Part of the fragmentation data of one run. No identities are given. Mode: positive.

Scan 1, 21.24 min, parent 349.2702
BEGIN PEAKS
119.0911 / 12
147.0800 / 277
221.1155 / 13
291.1917 / 12
291.2296 / 171
303.1527 / 21
313.2186 / 11
331.0537 / 23
331.2086 / 11
349.2737 / 1000
END PEAKS

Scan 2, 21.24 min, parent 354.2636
BEGIN PEAKS
133.1031 / 211
151.1136 / 334
241.2021 / 157
261.1883 / 291
269.1872 / 236
287.2020 / 1000
301.2201 / 426
319.2168 / 257
319.2329 / 345
337.2364 / 384
END PEAKS

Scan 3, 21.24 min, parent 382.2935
BEGIN PEAKS
202.1039 / 57
216.0766 / 176
277.0746 / 431
292.0952 / 102
307.0859 / 210
321.0842 / 1000
335.1565 / 146
336.1452 / 219
336.2435 / 219
341.1652 / 295
END PEAKS

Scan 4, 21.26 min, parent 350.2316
BEGIN PEAKS
119.0873 / 159
147.0818 / 1000
148.0841 / 722
276.1295 / 107
292.2314 / 129
292.2473 / 203
304.1840 / 141
309.1756 / 171
309.1996 / 123
350.2314 / 630
END PEAKS

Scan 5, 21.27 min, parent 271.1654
BEGIN PEAKS
139.1146 / 40
157.0885 / 38
163.1475 / 34
183.1101 / 46
215.1503 / 69
217.1967 / 146
229.2281 / 36
235.2139 / 72
253.2135 / 402
271.1679 / 1000
END PEAKS

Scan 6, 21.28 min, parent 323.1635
BEGIN PEAKS
193.0664 / 264
233.0650 / 235
242.1230 / 168
267.1531 / 327
273.1810 / 170
277.0869 / 1000
287.1530 / 122
305.1586 / 323
305.1762 / 224
305.2483 / 278
END PEAKS

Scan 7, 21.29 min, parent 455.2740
BEGIN PEAKS
86.0617 / 108
123.1171 / 467
168.1380 / 1000
170.1158 / 109
217.1368 / 70
219.1502 / 71
239.1554 / 74
286.1646 / 421
438.3541 / 67
455.2753 / 514
END PEAKS

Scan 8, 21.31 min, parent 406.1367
BEGIN PEAKS
149.0460 / 249
186.1142 / 173
207.0332 / 271
223.0630 / 1000
281.0529 / 671
297.0792 / 270
297.1021 / 67
355.0688 / 146
388.2484 / 253
389.2587 / 74
END PEAKS

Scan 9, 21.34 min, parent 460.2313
BEGIN PEAKS
105.0728 / 63
119.0863 / 1000
129.0522 / 76
135.0822 / 87
175.0585 / 78
231.1200 / 49
401.1600 / 64
416.2435 / 131
443.2099 / 868
460.2329 / 132
END PEAKS

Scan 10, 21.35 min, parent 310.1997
BEGIN PEAKS
97.0687 / 34
177.0876 / 37
209.1212 / 143
220.1389 / 102
225.1109 / 126
265.1840 / 1000
268.2100 / 45
275.1964 / 34
293.1917 / 130
310.2020 / 445
END PEAKS

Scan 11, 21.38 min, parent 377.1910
BEGIN PEAKS
124.1103 / 98
163.0716 / 192
184.1339 / 1000
216.0564 / 65
256.1571 / 71
277.1102 / 95
316.1766 / 750
321.0922 / 108
341.2486 / 135
359.2572 / 57
END PEAKS

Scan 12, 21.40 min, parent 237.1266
BEGIN PEAKS
91.0548 / 26
217.1412 / 885
219.1569 / 1000
237.1300 / 120
END PEAKS

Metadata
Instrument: TripleTOF 5600
Treatment: 1 M NaCl (optimal)
Method: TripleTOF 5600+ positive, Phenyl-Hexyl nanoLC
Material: culture medium
Run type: medium control
Dataset: Untargeted Metabolomics of cell-free extracts from Aspergillus sydowii grown under low- and high-salt conditions
